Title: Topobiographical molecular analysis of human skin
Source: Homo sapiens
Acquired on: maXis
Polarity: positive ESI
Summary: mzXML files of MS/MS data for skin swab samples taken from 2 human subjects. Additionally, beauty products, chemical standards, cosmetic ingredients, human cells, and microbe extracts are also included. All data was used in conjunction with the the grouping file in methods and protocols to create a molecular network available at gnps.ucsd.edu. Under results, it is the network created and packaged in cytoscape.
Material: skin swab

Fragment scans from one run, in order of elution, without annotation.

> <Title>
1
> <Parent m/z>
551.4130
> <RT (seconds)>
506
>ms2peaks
116.115  17; 173.151  45; 215.124  17; 222.137  17; 231.192  22
243.175  17; 244.159  20; 298.742  17; 299.937  18; 359.772  20
539.908  67; 540.418  86; 540.852  19; 540.915  32; 542.391  47
542.891  29; 543.395  30; 543.449  19; 548.423  45; 548.926  100
549.028  18; 549.433  40

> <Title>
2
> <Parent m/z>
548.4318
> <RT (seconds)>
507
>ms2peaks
115.112  17; 117.090  7; 173.154  25; 174.155  7; 175.136  8
231.194  16; 243.175  11; 249.214  6; 269.719  12; 272.198  7
289.074  5; 289.237  8; 308.241  5; 328.261  7; 539.913  51
540.413  59; 540.915  38; 541.406  6; 541.930  5; 542.389  20
542.890  13; 548.424  100

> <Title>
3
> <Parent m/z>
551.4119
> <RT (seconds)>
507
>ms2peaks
115.111  24; 173.154  19; 174.159  10; 212.180  13; 233.175  14
243.177  24; 269.718  18; 272.196  14; 289.235  17; 301.219  11
485.335  11; 539.911  45; 540.413  52; 540.912  32; 541.920  11
542.387  53; 542.894  42; 543.392  13; 548.424  50; 548.925  65
549.430  38; 551.404  100

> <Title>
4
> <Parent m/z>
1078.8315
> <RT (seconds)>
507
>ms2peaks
99.080  8; 117.091  9; 173.153  4; 231.193  8; 311.292  6
367.975  6; 411.345  7; 426.273  7; 463.383  6; 481.375  6
500.266  7; 616.462  7; 783.653  6; 1061.776  10; 1062.815  6
1063.820  5; 1078.816  100

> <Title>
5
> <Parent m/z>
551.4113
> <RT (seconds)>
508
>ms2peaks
115.111  17; 117.090  13; 173.153  42; 175.132  11; 231.196  11
233.173  13; 243.178  10; 270.223  14; 272.197  15; 289.240  9
311.221  10; 327.761  13; 539.913  64; 540.412  66; 540.912  31
541.420  11; 542.388  53; 542.893  30; 548.427  66; 548.928  70
549.430  25; 551.406  100

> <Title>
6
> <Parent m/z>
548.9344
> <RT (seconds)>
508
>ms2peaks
115.111  15; 117.090  10; 118.096  7; 173.154  29; 231.198  13
233.175  13; 243.178  7; 272.194  9; 289.234  13; 298.741  7
299.241  14; 327.763  7; 330.235  9; 357.290  7; 539.913  100
540.415  60; 540.914  18; 541.414  13; 542.390  27; 542.894  19
543.388  10; 548.928  84

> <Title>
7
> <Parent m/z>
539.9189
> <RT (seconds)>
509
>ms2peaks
115.112  32; 117.091  20; 173.153  66; 175.135  11; 214.158  23
231.194  32; 233.172  19; 241.201  14; 243.176  28; 269.720  40
270.221  14; 272.201  21; 298.740  30; 299.247  14; 311.214  13
347.274  20; 356.782  12; 405.327  12; 445.313  13; 463.355  11
531.394  14; 539.911  100

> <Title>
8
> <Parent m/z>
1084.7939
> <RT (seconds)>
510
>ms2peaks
263.061  10; 290.241  8; 492.452  8; 580.752  8; 960.768  10
961.807  13; 1013.976  8; 1023.654  8; 1079.806  18; 1080.824  19
1081.839  15; 1082.815  17; 1084.780  100

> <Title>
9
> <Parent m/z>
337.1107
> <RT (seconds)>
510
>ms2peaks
151.099  100; 177.089  91; 267.871  96; 303.293  87

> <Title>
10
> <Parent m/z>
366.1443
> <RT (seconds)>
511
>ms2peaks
91.056  69; 151.104  72; 193.195  79; 215.976  76; 239.232  65
243.096  100; 255.111  48; 282.076  69; 318.936  59; 348.326  72

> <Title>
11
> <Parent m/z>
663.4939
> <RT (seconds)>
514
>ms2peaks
117.091  19; 173.152  22; 175.132  22; 177.113  14; 185.135  17
233.172  26; 272.709  11; 291.220  13; 298.740  19; 311.218  12
321.256  11; 327.765  15; 337.104  12; 379.307  11; 497.345  11
656.161  22; 656.501  19; 658.141  12; 658.494  22; 661.481  11
661.844  62; 663.490  100

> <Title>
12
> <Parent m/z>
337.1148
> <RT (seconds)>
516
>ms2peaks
111.079  92; 123.125  79; 182.096  100; 237.225  88; 257.904  92
303.183  79; 305.034  88; 319.309  83; 335.186  83

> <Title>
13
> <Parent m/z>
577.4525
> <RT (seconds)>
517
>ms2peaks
97.103  7; 115.108  11; 116.113  7; 117.090  8; 173.152  18
231.194  10; 233.170  8; 269.726  7; 330.237  9; 338.101  10
349.265  8; 386.045  7; 463.357  7; 510.901  7; 514.363  10
568.936  63; 569.434  29; 569.938  21; 571.415  15; 571.918  18
572.413  8; 577.445  100

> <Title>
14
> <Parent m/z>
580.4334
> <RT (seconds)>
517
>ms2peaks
115.112  12; 173.155  26; 233.174  19; 269.721  12; 270.739  12
272.190  12; 291.717  12; 327.766  12; 386.299  11; 429.287  14
485.336  11; 540.048  12; 568.943  32; 569.435  100; 569.931  14
570.932  11; 571.407  13; 572.417  16; 577.446  42; 577.943  82
578.448  73; 580.428  73

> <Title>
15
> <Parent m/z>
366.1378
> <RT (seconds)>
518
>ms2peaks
137.136  9; 141.073  11; 243.104  6; 243.215  8; 244.093  8
275.167  11; 296.860  11; 302.031  11; 366.138  100

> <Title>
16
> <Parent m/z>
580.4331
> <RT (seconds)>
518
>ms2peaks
115.109  10; 173.153  20; 231.193  8; 243.177  11; 299.257  7
327.761  9; 356.782  9; 369.266  7; 496.387  7; 535.222  7
568.933  39; 569.432  36; 569.940  16; 570.441  8; 571.411  26
571.909  26; 572.414  12; 572.911  12; 577.446  45; 577.948  57
578.453  40; 580.426  100

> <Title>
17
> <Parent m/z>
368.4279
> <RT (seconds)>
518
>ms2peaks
126.965  7; 163.904  7; 184.893  5; 283.142  8; 285.012  9
366.139  35; 368.423  100

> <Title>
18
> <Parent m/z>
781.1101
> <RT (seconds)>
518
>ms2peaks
115.077  61; 115.111  100; 117.095  55; 175.129  50; 213.111  55
239.232  50; 270.706  53; 308.817  50; 331.198  53; 350.254  53
364.688  50; 365.134  87; 369.247  55; 371.255  50; 408.297  53
541.958  63; 766.160  58; 772.070  95; 772.586  53; 778.986  53
779.243  61; 779.497  55

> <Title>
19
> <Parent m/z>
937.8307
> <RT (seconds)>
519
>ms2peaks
95.085  7; 107.088  5; 113.100  7; 121.102  10; 123.114  5
135.117  13; 155.151  6; 165.131  5; 265.246  6; 281.246  5
339.287  8; 603.538  29; 604.546  17; 605.542  6; 619.529  100
620.533  43; 621.530  9; 638.535  6; 639.558  6; 901.784  9
902.784  6; 921.799  7

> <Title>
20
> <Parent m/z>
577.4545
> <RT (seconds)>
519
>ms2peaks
115.112  5; 117.091  5; 173.152  17; 175.131  4; 214.155  3
231.194  7; 233.173  3; 241.198  3; 243.178  3; 269.720  4
270.220  7; 272.195  3; 289.233  3; 298.742  4; 337.105  3
568.932  35; 569.434  29; 569.933  7; 570.433  5; 571.414  10
571.917  7; 577.448  100

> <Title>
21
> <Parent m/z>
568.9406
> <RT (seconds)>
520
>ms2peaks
115.111  45; 173.153  77; 175.130  16; 212.180  10; 231.196  35
233.177  22; 234.177  10; 241.203  13; 243.178  18; 269.717  27
270.224  10; 270.729  11; 289.238  14; 291.213  13; 298.739  18
299.237  19; 301.209  13; 307.240  10; 328.265  16; 328.771  9
539.503  10; 568.934  100

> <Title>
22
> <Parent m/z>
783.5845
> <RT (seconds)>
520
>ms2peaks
101.097  8; 117.088  24; 118.097  8; 173.155  13; 174.155  8
175.131  18; 184.073  18; 200.864  10; 233.177  17; 289.228  8
295.222  8; 365.138  9; 371.237  10; 600.577  15; 601.516  13
632.035  8; 734.013  9; 737.854  8; 780.594  77; 781.095  94
781.600  64; 783.577  100

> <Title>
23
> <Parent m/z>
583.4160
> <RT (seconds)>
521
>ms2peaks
115.111  7; 173.155  17; 214.155  7; 252.170  4; 272.194  6
272.702  7; 289.240  5; 301.224  7; 330.745  7; 347.276  7
427.293  6; 429.274  8; 487.323  7; 571.404  15; 571.914  15
572.411  10; 572.909  6; 579.925  66; 580.116  4; 580.426  100
580.928  69; 581.427  27

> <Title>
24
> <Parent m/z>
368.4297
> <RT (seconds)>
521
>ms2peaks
107.965  10; 119.089  12; 129.059  15; 202.881  13; 264.271  12
284.925  14; 355.070  12; 365.141  12; 366.140  100

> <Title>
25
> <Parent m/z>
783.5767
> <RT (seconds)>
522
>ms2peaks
117.089  13; 173.152  19; 175.137  11; 231.189  13; 233.176  14
238.848  8; 243.178  7; 298.735  8; 429.287  15; 447.300  9
601.521  7; 602.523  7; 723.793  7; 738.026  7; 772.074  8
773.559  7; 774.563  7; 780.589  75; 781.098  77; 781.590  33
781.971  8; 783.568  100

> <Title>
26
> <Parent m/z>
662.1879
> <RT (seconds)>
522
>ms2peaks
173.154  73; 175.132  45; 231.196  33; 233.173  71; 234.180  40
301.214  49; 327.763  32; 337.104  82; 359.268  30; 385.820  32
396.305  30; 443.290  34; 495.268  41; 533.406  35; 551.326  40
656.160  90; 656.499  43; 656.827  42; 657.164  100; 657.812  98
658.158  66; 658.819  39

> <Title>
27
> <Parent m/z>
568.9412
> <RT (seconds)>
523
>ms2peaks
115.113  64; 117.090  25; 173.153  100; 174.163  15; 231.194  50
233.175  28; 241.206  23; 243.174  29; 269.719  33; 272.199  20
289.231  20; 291.220  23; 299.243  28; 301.219  21; 327.752  26
328.272  17; 330.739  21; 347.281  22; 406.320  14; 549.511  14
554.438  14; 568.935  94

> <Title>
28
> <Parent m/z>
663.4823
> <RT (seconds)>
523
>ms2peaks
115.106  17; 117.091  18; 173.154  36; 175.133  19; 185.135  24
255.157  18; 327.762  21; 337.117  27; 357.277  15; 365.137  16
495.259  20; 656.166  48; 656.500  20; 656.830  44; 657.163  20
657.502  18; 657.804  15; 658.136  20; 658.811  23; 661.460  18
661.838  66; 663.488  100

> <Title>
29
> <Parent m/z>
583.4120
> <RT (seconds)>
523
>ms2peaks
173.150  9; 233.175  7; 243.173  12; 272.195  13; 301.219  11
301.731  6; 365.134  8; 371.238  9; 444.834  7; 447.296  9
476.069  8; 487.304  9; 571.411  20; 571.918  19; 572.930  12
579.923  65; 580.427  100; 580.929  49; 581.428  35; 581.496  8
581.827  7; 583.410  27

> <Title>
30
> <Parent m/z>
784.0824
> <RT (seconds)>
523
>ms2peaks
115.078  6; 115.112  9; 117.091  21; 173.155  19; 175.135  15
184.077  11; 231.195  10; 232.200  8; 233.175  12; 369.264  7
437.990  6; 471.357  7; 479.006  6; 601.513  12; 758.432  7
780.086  7; 780.598  50; 781.095  100; 781.599  34; 782.101  18
782.491  10; 784.077  33

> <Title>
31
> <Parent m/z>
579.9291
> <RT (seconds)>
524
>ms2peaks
115.112  6; 173.152  17; 231.193  9; 232.199  4; 233.172  5
241.199  3; 243.176  4; 269.718  4; 289.233  5; 298.742  10
299.244  4; 568.934  32; 569.438  20; 569.941  14; 570.438  4
570.939  3; 571.412  15; 571.915  7; 572.413  4; 577.449  66
577.951  67; 579.927  100

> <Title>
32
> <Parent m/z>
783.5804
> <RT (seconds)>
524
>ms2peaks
115.114  16; 117.091  15; 173.155  20; 174.153  7; 175.135  9
214.169  6; 233.176  8; 270.213  6; 320.237  7; 349.255  6
365.140  9; 369.253  6; 374.277  6; 378.783  6; 387.265  6
719.489  7; 772.075  8; 779.514  8; 780.595  87; 781.096  100
781.593  47; 783.576  52

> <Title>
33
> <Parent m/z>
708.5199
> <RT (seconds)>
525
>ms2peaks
105.034  10; 179.117  9; 233.173  15; 241.204  11; 261.204  11
270.242  10; 272.217  9; 291.201  10; 327.078  13; 365.137  100
366.137  26; 383.139  25; 384.142  13; 439.203  36; 495.265  24
648.476  10; 663.451  52; 664.442  12; 664.471  20; 665.462  21
667.796  9; 708.510  49

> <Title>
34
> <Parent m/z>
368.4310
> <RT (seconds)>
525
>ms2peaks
243.098  16; 243.219  16; 258.991  18; 366.139  100

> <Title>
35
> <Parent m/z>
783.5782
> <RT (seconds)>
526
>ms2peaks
115.110  5; 116.115  8; 173.154  26; 174.158  10; 184.074  6
231.197  8; 232.192  5; 233.176  5; 289.233  6; 347.276  5
601.513  9; 772.083  9; 772.591  5; 773.596  5; 774.028  5
774.546  6; 778.331  6; 780.595  78; 780.954  6; 781.096  96
781.599  83; 783.572  100

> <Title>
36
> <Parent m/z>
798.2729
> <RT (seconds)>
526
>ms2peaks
115.075  11; 117.092  45; 175.133  20; 177.092  10; 349.263  13
408.150  12; 447.296  12; 505.331  19; 525.364  17; 554.869  11
563.379  14; 737.508  19; 738.496  11; 792.249  13; 792.999  11
793.887  11; 794.609  14; 794.904  12; 795.453  12; 795.555  19
795.662  11; 798.267  100

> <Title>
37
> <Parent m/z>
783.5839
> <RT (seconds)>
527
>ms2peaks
115.111  11; 117.090  8; 173.154  23; 175.133  6; 231.195  8
233.173  11; 244.165  4; 357.750  4; 385.802  4; 386.807  4
389.298  5; 429.275  4; 437.819  4; 473.365  4; 487.317  4
561.915  4; 713.948  6; 772.072  5; 780.590  100; 781.095  63
781.599  52; 781.818  4

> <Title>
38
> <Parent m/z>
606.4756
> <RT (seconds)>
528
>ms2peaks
108.082  10; 115.075  10; 115.112  13; 117.091  13; 214.148  13
231.190  12; 233.172  12; 269.716  16; 299.242  9; 309.222  9
409.261  14; 557.869  9; 595.215  9; 596.001  10; 597.951  41
598.452  31; 598.957  11; 600.421  9; 601.416  9; 601.971  10
603.940  11; 606.468  100

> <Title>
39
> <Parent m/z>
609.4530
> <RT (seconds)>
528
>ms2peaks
115.113  26; 117.093  14; 173.152  22; 182.160  15; 217.181  15
270.729  15; 273.175  15; 286.975  15; 299.239  15; 337.100  17
463.331  14; 463.374  15; 597.953  60; 598.459  41; 600.443  21
601.367  14; 606.471  67; 606.971  73; 607.374  17; 607.479  62
607.520  20; 609.452  100

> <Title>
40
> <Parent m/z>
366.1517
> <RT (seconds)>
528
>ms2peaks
151.088  100; 264.925  92; 266.246  73; 277.222  77; 324.323  73

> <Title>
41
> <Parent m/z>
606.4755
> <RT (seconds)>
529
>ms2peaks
115.079  4; 115.110  7; 139.078  3; 173.153  6; 175.131  5
185.137  3; 214.156  4; 231.192  5; 298.739  6; 299.241  4
328.263  5; 437.869  4; 454.011  3; 467.299  3; 597.957  20
598.456  13; 598.966  9; 599.452  5; 600.935  9; 601.444  4
603.187  3; 606.467  100

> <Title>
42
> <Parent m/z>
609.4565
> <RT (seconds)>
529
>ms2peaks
115.113  35; 159.134  16; 173.154  23; 203.062  10; 231.194  13
330.251  10; 424.350  11; 525.852  11; 597.953  34; 598.456  42
598.951  11; 599.457  10; 599.516  10; 599.961  14; 600.429  22
600.930  23; 601.419  14; 606.468  97; 606.654  11; 606.968  100
607.469  68; 607.536  15

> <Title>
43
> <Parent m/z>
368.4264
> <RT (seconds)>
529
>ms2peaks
145.099  6; 154.056  6; 184.070  5; 324.313  5; 327.083  7
366.138  58; 368.426  100

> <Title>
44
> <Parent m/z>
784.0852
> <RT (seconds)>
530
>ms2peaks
99.080  8; 115.113  12; 117.092  13; 173.154  24; 174.154  15
184.070  9; 214.151  14; 231.199  11; 289.234  15; 301.216  8
311.216  9; 365.134  14; 429.276  16; 505.335  9; 601.529  7
677.484  9; 780.596  83; 780.987  10; 781.094  100; 781.594  73
782.099  29; 782.511  10

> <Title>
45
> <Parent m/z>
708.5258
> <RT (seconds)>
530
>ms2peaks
174.139  11; 197.148  10; 214.133  9; 245.005  11; 251.048  10
327.073  13; 330.236  10; 358.051  9; 365.137  100; 366.136  22
367.138  10; 383.143  44; 384.144  12; 439.203  30; 440.209  12
463.242  10; 495.264  25; 496.269  10; 663.450  86; 664.453  26
665.470  10; 706.149  9

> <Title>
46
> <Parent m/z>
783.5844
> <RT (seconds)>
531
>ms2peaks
115.110  22; 117.090  24; 173.153  31; 174.160  16; 184.074  9
231.199  18; 233.174  12; 243.161  7; 289.218  7; 291.218  8
347.275  9; 365.137  19; 371.241  11; 385.787  7; 427.293  8
772.088  12; 772.574  17; 775.567  7; 779.228  8; 780.594  100
781.092  91; 781.597  65

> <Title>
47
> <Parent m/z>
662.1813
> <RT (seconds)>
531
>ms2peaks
115.113  45; 117.090  50; 173.155  54; 233.176  36; 270.708  23
272.196  31; 337.102  33; 338.103  24; 429.282  47; 442.675  23
495.267  66; 496.266  29; 503.375  24; 516.353  26; 551.320  29
656.161  54; 656.490  100; 656.833  29; 657.495  33; 658.146  39
658.498  33; 658.818  29

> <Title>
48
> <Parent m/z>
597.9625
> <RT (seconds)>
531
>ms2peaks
115.109  19; 117.089  8; 173.153  55; 175.134  16; 231.196  19
233.177  10; 251.184  9; 269.719  14; 289.240  9; 290.242  9
296.884  8; 298.739  25; 299.241  15; 300.740  8; 327.757  16
336.765  8; 356.780  12; 371.243  9; 385.803  17; 407.298  8
595.516  9; 597.955  100

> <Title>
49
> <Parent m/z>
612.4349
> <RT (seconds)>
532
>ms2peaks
133.081  4; 173.157  11; 185.131  9; 231.195  5; 243.179  5
272.198  8; 272.697  6; 301.215  3; 330.231  5; 371.237  7
423.363  4; 487.331  4; 600.435  9; 600.829  4; 600.938  9
601.433  9; 601.936  7; 608.942  100; 609.446  98; 609.949  51
610.454  28; 612.428  38

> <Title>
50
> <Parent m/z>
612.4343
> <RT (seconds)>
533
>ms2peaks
115.112  4; 117.093  4; 173.154  14; 185.135  3; 214.154  6
272.196  5; 301.216  4; 371.241  5; 429.292  5; 445.300  3
600.428  7; 600.937  11; 601.438  7; 602.438  5; 608.455  4
608.946  91; 609.449  100; 609.518  5; 609.948  60; 610.450  29
610.508  3; 612.428  33

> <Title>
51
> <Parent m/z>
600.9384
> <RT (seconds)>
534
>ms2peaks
115.112  52; 117.092  29; 173.154  57; 175.132  32; 231.196  49
233.174  38; 243.177  37; 269.718  25; 272.195  22; 289.229  28
291.217  18; 301.222  20; 365.790  17; 385.791  16; 386.314  17
405.318  24; 417.302  17; 538.406  17; 597.956  60; 598.460  100
598.950  42; 600.935  48

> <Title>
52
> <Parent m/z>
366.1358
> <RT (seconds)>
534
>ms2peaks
163.030  10; 182.963  11; 243.104  10; 336.885  9; 366.137  100

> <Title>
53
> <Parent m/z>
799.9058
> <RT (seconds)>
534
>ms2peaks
115.075  15; 117.091  33; 175.130  26; 233.175  20; 389.247  23
439.289  15; 447.293  14; 496.830  17; 505.340  16; 525.366  19
563.370  18; 621.424  15; 679.446  14; 792.264  15; 793.911  15
795.542  16; 796.542  14; 797.643  13; 797.748  16; 797.930  56
798.261  57; 799.916  100

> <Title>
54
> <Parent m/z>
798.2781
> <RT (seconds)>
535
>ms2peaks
115.074  46; 117.092  90; 157.106  41; 175.131  100; 195.140  42
233.174  72; 272.203  29; 438.283  35; 467.305  36; 506.346  35
583.388  46; 621.415  30; 622.426  30; 650.821  31; 679.454  54
680.459  64; 737.495  61; 795.113  39; 795.549  67; 795.595  40
795.899  38; 796.543  48

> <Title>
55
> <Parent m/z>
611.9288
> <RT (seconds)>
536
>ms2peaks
115.112  10; 117.092  5; 173.152  6; 272.194  7; 301.220  9
301.713  5; 327.763  4; 330.746  7; 372.244  5; 388.278  6
487.323  4; 599.963  7; 600.432  15; 600.927  18; 601.440  17
607.940  4; 608.528  8; 608.943  100; 609.446  79; 609.789  6
609.949  59; 611.924  57

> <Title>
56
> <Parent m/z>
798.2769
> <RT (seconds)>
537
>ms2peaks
117.092  23; 175.132  50; 233.175  28; 291.216  9; 323.122  11
389.252  13; 438.288  13; 505.323  12; 506.332  10; 554.385  19
563.382  12; 621.419  18; 622.410  10; 657.473  9; 679.458  15
792.607  10; 794.247  10; 794.597  13; 794.917  13; 795.960  9
796.559  10; 798.267  100

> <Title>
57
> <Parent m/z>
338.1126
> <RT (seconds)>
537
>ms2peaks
92.904  18; 123.945  18; 150.136  16; 184.894  16; 191.178  18
212.977  16; 309.911  16; 338.109  100

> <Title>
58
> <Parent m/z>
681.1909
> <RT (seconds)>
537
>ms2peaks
117.091  14; 137.108  10; 174.157  10; 175.130  16; 233.172  16
243.178  10; 262.194  10; 337.104  67; 338.105  21; 365.136  100
495.263  27; 496.268  13; 551.319  11; 552.331  12; 607.386  18
663.448  52; 664.462  10; 675.500  22; 675.842  17; 676.069  12
679.483  10; 679.659  10

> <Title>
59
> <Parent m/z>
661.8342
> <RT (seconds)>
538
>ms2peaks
115.111  87; 117.090  91; 173.155  45; 175.134  40; 231.196  37
289.240  30; 298.746  25; 301.724  28; 324.886  27; 337.100  41
338.111  30; 365.953  27; 387.315  26; 394.296  27; 495.266  28
551.333  27; 656.163  52; 656.495  100; 656.826  57; 657.411  28
658.474  51; 661.840  94

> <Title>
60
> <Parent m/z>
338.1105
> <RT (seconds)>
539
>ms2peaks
123.940  12; 184.886  11; 336.325  17; 338.110  100

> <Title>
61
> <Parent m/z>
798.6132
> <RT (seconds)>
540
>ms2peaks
115.074  77; 117.092  84; 137.108  47; 175.134  100; 195.151  56
204.157  39; 233.175  69; 273.208  40; 291.218  69; 389.247  46
500.382  46; 505.324  49; 554.365  100; 558.424  43; 612.918  54
621.420  59; 679.464  50; 680.452  56; 737.501  76; 792.592  69
795.540  100; 796.546  73

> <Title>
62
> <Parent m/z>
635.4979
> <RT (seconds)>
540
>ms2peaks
107.970  18; 115.113  22; 173.158  26; 233.171  28; 269.716  34
298.737  16; 327.752  16; 336.762  22; 337.109  22; 337.261  22
353.076  17; 365.134  17; 371.259  19; 441.215  16; 553.525  18
626.976  100; 627.469  18; 627.976  18; 628.197  18; 628.464  17
630.449  18; 633.660  19

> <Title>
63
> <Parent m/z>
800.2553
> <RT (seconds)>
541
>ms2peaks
115.077  26; 116.075  19; 117.090  36; 175.132  32; 233.176  25
389.246  16; 438.293  16; 467.309  16; 496.319  18; 525.337  20
563.377  42; 621.429  21; 680.451  16; 737.495  33; 738.519  27
792.910  20; 794.223  17; 797.922  39; 798.260  50; 798.421  17
798.589  51; 800.251  100
